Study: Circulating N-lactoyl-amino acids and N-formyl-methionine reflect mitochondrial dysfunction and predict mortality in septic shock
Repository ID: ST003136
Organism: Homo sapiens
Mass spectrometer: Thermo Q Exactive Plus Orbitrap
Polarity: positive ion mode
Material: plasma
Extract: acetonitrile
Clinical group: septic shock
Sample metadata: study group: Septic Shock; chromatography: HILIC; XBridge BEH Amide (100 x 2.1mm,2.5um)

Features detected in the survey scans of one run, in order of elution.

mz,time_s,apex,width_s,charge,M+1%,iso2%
284.020,272,2.1e5,7,-,-,-
182.102,272,2.1e5,5,-,-,-
120.102,272,1.7e5,6,-,-,-
279.031,272,1.6e5,6,-,-,-
321.078,272,1.4e5,5,-,-,-
190.107,272,1.4e5,7,-,-,-
170.118,272,1.2e5,6,-,-,-
281.111,272,1.1e5,6,-,-,-
585.270,272,9.9e4,7,-,-,-
121.040,272,9.3e4,5,-,-,-
115.058,272,9.2e4,13,-,-,-
410.149,272,8.8e4,6,-,-,-
103.039,272,8.3e4,6,-,-,-
195.069,272,7.9e4,7,-,-,-
321.976,272,7.8e4,7,-,-,-
72.044,272,7.1e4,22,-,-,-
73.076,272,7.0e4,31,-,-,-
98.060,272,6.9e4,13,-,-,-
127.087,272,6.7e4,11,-,-,-
580.145,273,7.3e5,6,1,24,-
574.136,273,5.8e5,7,-,-,-
102.055,273,4.6e5,11,-,-,-
162.014,273,3.2e5,5,-,-,-
85.028,273,2.8e5,6,-,-,-
175.071,273,2.5e5,7,-,-,-
355.263,273,2.3e5,6,-,-,-
194.022,273,1.7e5,5,-,-,-
243.139,273,1.7e5,5,-,-,-
151.058,273,1.4e5,5,-,-,-
217.118,273,1.4e5,6,-,-,-
87.026,273,1.4e5,7,-,-,-
106.065,273,1.4e5,7,-,-,-
461.267,273,1.3e5,5,-,-,-
602.126,273,1.1e5,5,-,-,-
220.151,273,1.1e5,6,-,-,-
596.119,273,1.0e5,8,-,-,-
433.071,273,9.8e4,5,-,-,-
295.132,273,9.5e4,5,-,-,-
204.044,273,8.4e4,5,-,-,-
536.223,273,6.3e4,5,-,-,-
246.095,274,7.6e5,5,-,-,-
261.217,274,3.1e5,5,-,-,-
685.232,274,2.8e5,6,1,24,-
508.138,274,2.7e5,6,-,-,-
200.128,274,2.5e5,8,-,-,-
228.117,274,1.5e5,5,-,-,-
157.061,274,1.4e5,5,-,-,-
457.161,274,7.3e4,8,-,-,-
105.104,275,6.5e5,14,-,-,-
224.114,275,4.0e5,7,-,-,-
104.095,275,2.8e5,8,-,-,-
470.192,275,2.6e5,5,-,-,-
104.118,275,2.3e5,17,-,-,-
202.107,275,1.8e5,6,-,-,-
282.179,275,1.1e5,11,-,-,-
103.530,275,1.0e5,8,-,-,-
396.043,277,1.1e6,6,1,17,-
418.025,277,6.3e5,6,1,10,-
519.088,277,4.7e5,7,-,-,-
125.004,277,3.9e5,7,-,-,-
742.162,277,3.0e5,5,-,-,-
390.009,277,2.4e5,12,-,-,-
563.351,277,2.3e5,7,-,-,-
167.027,277,2.2e5,6,-,-,-
324.058,277,2.0e5,7,-,-,-
424.079,277,1.9e5,5,-,-,-
440.006,277,1.9e5,8,-,-,-
433.999,277,1.4e5,7,-,-,-
368.048,277,1.0e5,6,-,-,-
279.159,277,7.6e4,29,-,-,-
119.083,278,1.3e6,5,-,-,-
598.211,278,5.4e5,5,-,-,-
118.079,278,5.2e5,7,-,-,-
144.095,278,5.0e5,6,-,-,-
118.099,278,3.4e5,5,-,-,-
260.149,278,2.8e5,6,-,-,-
313.143,278,2.7e5,111,-,-,-
126.012,278,2.6e5,6,-,-,-
258.024,278,2.4e5,5,-,-,-
743.677,278,2.2e5,5,-,-,-
156.022,278,2.1e5,7,-,-,-
227.005,278,1.6e5,5,-,-,-
120.281,278,1.3e5,6,-,-,-
183.033,278,1.2e5,6,-,-,-
627.168,278,1.1e5,10,-,-,-
159.113,278,8.0e4,8,-,-,-
281.198,279,5.1e5,6,2,34,-
273.121,279,3.4e5,5,-,-,-
781.691,279,2.2e5,6,2,91,-
246.133,279,2.0e5,6,-,-,-
152.071,279,1.4e5,14,-,-,-
182.058,279,1.3e5,6,-,-,-
361.069,279,8.8e4,7,-,-,-
792.682,279,8.0e4,7,2,149,-
156.042,280,6.9e5,7,-,-,-
294.213,280,5.1e5,5,-,-,-
492.191,280,2.8e5,12,-,-,-
474.180,280,2.1e5,13,-,-,-
350.117,280,1.9e5,12,-,-,-
552.620,280,1.7e5,10,-,-,-
